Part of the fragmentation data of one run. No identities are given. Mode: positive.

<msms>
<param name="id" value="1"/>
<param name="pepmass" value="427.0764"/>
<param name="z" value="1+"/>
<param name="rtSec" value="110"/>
<peak_mz>261.028 279.039 321.049 427.076 291.039 243.018 201.007 265.023 219.018 189.007</peak_mz>
<intensity>100.0 59.3 44.3 21.5 20.1 18.6 14.2 14.0 12.0 10.1</intensity>
</msms>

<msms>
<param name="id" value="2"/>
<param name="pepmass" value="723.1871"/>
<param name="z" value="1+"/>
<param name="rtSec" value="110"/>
<peak_mz>441.091 261.028 399.081 381.070 321.050 279.038 351.060 291.039 240.023 333.049</peak_mz>
<intensity>100.0 52.1 51.7 43.4 38.9 18.7 16.9 15.8 8.5 5.6</intensity>
</msms>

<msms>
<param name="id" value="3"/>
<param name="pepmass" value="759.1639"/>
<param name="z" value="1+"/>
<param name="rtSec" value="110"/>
<peak_mz>417.047 441.091 261.028 321.049 399.082 381.072 279.038 351.060 336.151 291.039</peak_mz>
<intensity>100.0 80.0 58.3 37.7 30.1 27.3 18.9 11.2 9.8 9.2</intensity>
</msms>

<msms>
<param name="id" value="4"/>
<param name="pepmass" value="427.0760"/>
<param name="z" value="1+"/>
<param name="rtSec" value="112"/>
<peak_mz>261.028 279.039 321.050 291.039 427.076 243.017 265.023 219.017 201.007 189.007</peak_mz>
<intensity>100.0 54.5 33.7 22.5 17.6 17.2 14.2 12.5 11.6 9.8</intensity>
</msms>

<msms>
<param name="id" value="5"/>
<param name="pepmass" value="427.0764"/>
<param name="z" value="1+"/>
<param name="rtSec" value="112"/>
<peak_mz>261.028 279.039 321.049 291.039 243.018 427.076 265.023 273.029 219.018 189.007</peak_mz>
<intensity>100.0 63.5 43.0 24.5 23.6 17.2 15.6 13.4 13.2 12.4</intensity>
</msms>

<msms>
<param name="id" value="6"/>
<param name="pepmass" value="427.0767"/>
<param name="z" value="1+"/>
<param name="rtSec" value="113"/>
<peak_mz>261.028 279.039 321.050 291.039 427.074 243.018 265.024 219.019 201.007 189.007</peak_mz>
<intensity>100.0 55.5 37.5 20.4 18.6 15.6 14.9 11.8 11.1 10.3</intensity>
</msms>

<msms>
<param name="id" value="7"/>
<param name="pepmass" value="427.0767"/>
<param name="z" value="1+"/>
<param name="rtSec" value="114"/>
<peak_mz>261.028 279.039 321.049 427.076 265.024 291.040 243.019 219.019 201.008 273.027</peak_mz>
<intensity>100.0 51.7 35.5 19.2 17.9 16.9 15.1 14.3 13.0 11.3</intensity>
</msms>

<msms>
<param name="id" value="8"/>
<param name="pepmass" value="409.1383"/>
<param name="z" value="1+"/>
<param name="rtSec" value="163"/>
<peak_mz>409.138 221.070 249.065 239.080 203.059 166.072 305.090 267.075 244.085 291.111</peak_mz>
<intensity>100.0 72.5 25.2 18.7 13.2 9.0 6.1 3.4 3.4 3.3</intensity>
</msms>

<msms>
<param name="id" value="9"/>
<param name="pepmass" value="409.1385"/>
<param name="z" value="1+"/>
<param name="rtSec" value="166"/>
<peak_mz>409.138 221.070 166.072 249.064 203.059 239.080 336.066 244.082 305.091 291.111</peak_mz>
<intensity>100.0 65.6 24.7 17.5 16.6 14.6 6.2 5.3 5.2 4.2</intensity>
</msms>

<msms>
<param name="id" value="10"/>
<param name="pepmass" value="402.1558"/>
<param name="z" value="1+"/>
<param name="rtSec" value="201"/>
<peak_mz>402.154 387.131 164.070 178.086 240.141 239.139 343.142 224.067 217.867 384.130</peak_mz>
<intensity>100.0 17.7 10.2 5.5 3.5 1.3 1.0 1.0 1.0 1.0</intensity>
</msms>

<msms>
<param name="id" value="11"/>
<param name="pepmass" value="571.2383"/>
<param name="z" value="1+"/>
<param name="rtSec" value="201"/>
<peak_mz>571.236 336.077 188.071 336.040 210.158 162.035 441.848 538.589 180.839</peak_mz>
<intensity>100.0 13.2 12.6 10.9 8.7 5.7 5.4 5.4 5.1</intensity>
</msms>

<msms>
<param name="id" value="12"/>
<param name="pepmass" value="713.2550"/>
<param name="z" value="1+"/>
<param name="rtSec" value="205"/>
<peak_mz>591.195 505.160 523.170 491.144 473.136 379.090 259.049 515.143 237.028 72.045</peak_mz>
<intensity>100.0 85.7 27.0 26.4 17.6 14.1 12.5 11.6 8.2 7.0</intensity>
</msms>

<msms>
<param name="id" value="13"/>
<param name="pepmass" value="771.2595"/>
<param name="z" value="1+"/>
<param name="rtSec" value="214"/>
<peak_mz>321.085 363.096 279.075 405.106 345.086 423.118 303.075 297.086 339.097 361.116</peak_mz>
<intensity>100.0 32.4 22.9 20.6 17.8 12.6 12.3 4.1 3.5 2.9</intensity>
</msms>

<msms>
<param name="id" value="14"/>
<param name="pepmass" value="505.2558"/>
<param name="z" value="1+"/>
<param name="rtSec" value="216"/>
<peak_mz>505.257 326.123 121.065 308.113 164.072 446.184 428.173 447.217 173.017</peak_mz>
<intensity>100.0 37.8 25.1 13.8 2.8 2.5 1.7 1.0 0.9</intensity>
</msms>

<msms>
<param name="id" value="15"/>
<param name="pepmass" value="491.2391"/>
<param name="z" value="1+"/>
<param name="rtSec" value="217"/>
<peak_mz>491.239 473.228 308.113 166.123 121.063 326.123 164.068 146.058 290.102 164.105</peak_mz>
<intensity>100.0 32.7 20.0 18.6 16.3 11.6 5.6 4.5 1.7 1.3</intensity>
</msms>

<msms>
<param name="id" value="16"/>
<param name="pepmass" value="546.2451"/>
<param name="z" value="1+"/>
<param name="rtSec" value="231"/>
<peak_mz>257.081 487.171 546.249 354.133</peak_mz>
<intensity>100.0 96.6 19.3 3.1</intensity>
</msms>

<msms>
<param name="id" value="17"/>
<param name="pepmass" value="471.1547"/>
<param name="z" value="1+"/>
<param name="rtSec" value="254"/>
<peak_mz>373.117 355.106 425.148 237.028 443.158 219.018 471.159 253.074 281.106 295.085</peak_mz>
<intensity>100.0 67.8 39.0 21.8 13.7 11.8 10.2 7.5 6.1 4.6</intensity>
</msms>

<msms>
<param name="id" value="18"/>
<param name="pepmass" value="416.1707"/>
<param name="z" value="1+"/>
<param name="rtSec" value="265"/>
<peak_mz>416.168 401.147 164.071 354.159 234.076 238.083 351.108 314.139 342.134 313.129</peak_mz>
<intensity>100.0 19.2 10.9 2.5 1.4 1.1 1.1 1.1 1.1 1.0</intensity>
</msms>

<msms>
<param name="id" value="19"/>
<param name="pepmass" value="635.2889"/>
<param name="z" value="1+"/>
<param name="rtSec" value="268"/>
<peak_mz>457.204 471.220 313.125 201.073 416.205 521.322 292.150 370.194 349.945 181.785</peak_mz>
<intensity>100.0 17.3 13.1 8.5 2.0 1.8 1.8 1.7 1.5 1.4</intensity>
</msms>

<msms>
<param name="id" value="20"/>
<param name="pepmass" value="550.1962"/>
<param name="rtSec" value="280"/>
<peak_mz>326.123 532.254 308.113 164.071 146.060 344.134 137.096 290.102 123.081 153.091</peak_mz>
<intensity>100.0 64.5 46.1 33.2 30.6 22.4 11.5 8.7 6.4 4.4</intensity>
</msms>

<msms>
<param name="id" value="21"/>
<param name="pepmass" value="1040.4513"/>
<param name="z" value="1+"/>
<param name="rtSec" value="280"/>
<peak_mz>207.065 308.113 326.123 1022.436 293.190 514.168 694.231 164.071 532.181 676.223</peak_mz>
<intensity>100.0 56.2 27.0 22.3 18.8 16.5 14.5 14.2 13.1 11.4</intensity>
</msms>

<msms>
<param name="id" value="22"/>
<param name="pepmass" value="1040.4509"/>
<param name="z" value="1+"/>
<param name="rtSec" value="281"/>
<peak_mz>207.065 308.113 326.124 1022.427 369.117 694.232 164.071 293.190 514.173 146.060</peak_mz>
<intensity>100.0 55.4 33.6 19.3 18.9 18.2 17.1 15.6 15.4 13.5</intensity>
</msms>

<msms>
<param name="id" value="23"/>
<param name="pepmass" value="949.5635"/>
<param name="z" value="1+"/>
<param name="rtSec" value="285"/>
<peak_mz>949.562 520.292 537.319 565.313 852.509 834.496 747.244 252.790 577.500 892.560</peak_mz>
<intensity>100.0 26.6 23.3 10.3 8.0 4.1 2.7 2.4 2.3 2.2</intensity>
</msms>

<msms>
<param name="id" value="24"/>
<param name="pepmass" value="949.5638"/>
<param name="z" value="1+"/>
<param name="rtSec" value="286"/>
<peak_mz>949.562 520.292 537.319 565.316 852.506 834.503 492.298 272.172 213.140 537.400</peak_mz>
<intensity>100.0 23.2 22.7 8.5 5.6 3.8 1.5 1.4 1.2 1.2</intensity>
</msms>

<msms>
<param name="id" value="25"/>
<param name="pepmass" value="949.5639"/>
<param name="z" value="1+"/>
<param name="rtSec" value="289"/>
<peak_mz>949.563 537.320 520.293 273.825 602.067 144.880 496.826 224.268 515.259 252.312</peak_mz>
<intensity>100.0 22.6 21.8 6.0 5.6 5.5 4.9 4.8 4.7 4.6</intensity>
</msms>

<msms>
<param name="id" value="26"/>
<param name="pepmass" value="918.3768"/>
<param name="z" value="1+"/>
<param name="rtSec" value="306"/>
<peak_mz>207.065 369.117 308.112 351.106 326.124 175.039 164.070 127.039 496.594 861.795</peak_mz>
<intensity>100.0 30.4 15.0 12.0 7.1 6.2 6.2 4.7 3.6 3.5</intensity>
</msms>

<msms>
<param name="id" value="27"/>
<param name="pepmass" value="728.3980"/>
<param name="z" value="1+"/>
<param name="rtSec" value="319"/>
<peak_mz>533.287 551.298 535.304 579.292 561.282 70.066 183.150 597.301 507.310 505.290</peak_mz>
<intensity>100.0 83.2 47.7 39.6 34.8 25.0 18.8 17.6 16.9 16.9</intensity>
</msms>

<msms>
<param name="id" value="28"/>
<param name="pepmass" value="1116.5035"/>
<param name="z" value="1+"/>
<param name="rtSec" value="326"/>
<peak_mz>604.202 622.214 784.267 297.222 308.113 146.060 1098.499 766.251 164.071 586.191</peak_mz>
<intensity>100.0 86.0 59.5 48.2 34.7 33.8 26.4 22.4 21.4 20.3</intensity>
</msms>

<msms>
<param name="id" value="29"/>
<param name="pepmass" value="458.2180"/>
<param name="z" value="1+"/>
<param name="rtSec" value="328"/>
<peak_mz>458.217 443.197 164.071 379.811 429.130 127.842 104.991</peak_mz>
<intensity>100.0 12.1 11.2 5.6 5.4 4.9 4.3</intensity>
</msms>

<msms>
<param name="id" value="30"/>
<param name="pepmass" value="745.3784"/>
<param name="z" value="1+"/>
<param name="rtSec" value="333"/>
<peak_mz>579.329 520.293 259.145 537.320 213.139 70.066 561.319 661.339 607.324 583.327</peak_mz>
<intensity>100.0 69.3 30.9 29.5 26.7 26.6 26.2 21.2 20.8 18.7</intensity>
</msms>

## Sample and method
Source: Stapelia gigantea
Acquired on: Orbitrap Fusion
This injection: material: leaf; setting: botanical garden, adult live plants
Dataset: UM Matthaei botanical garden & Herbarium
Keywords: Plant peptides
Accession: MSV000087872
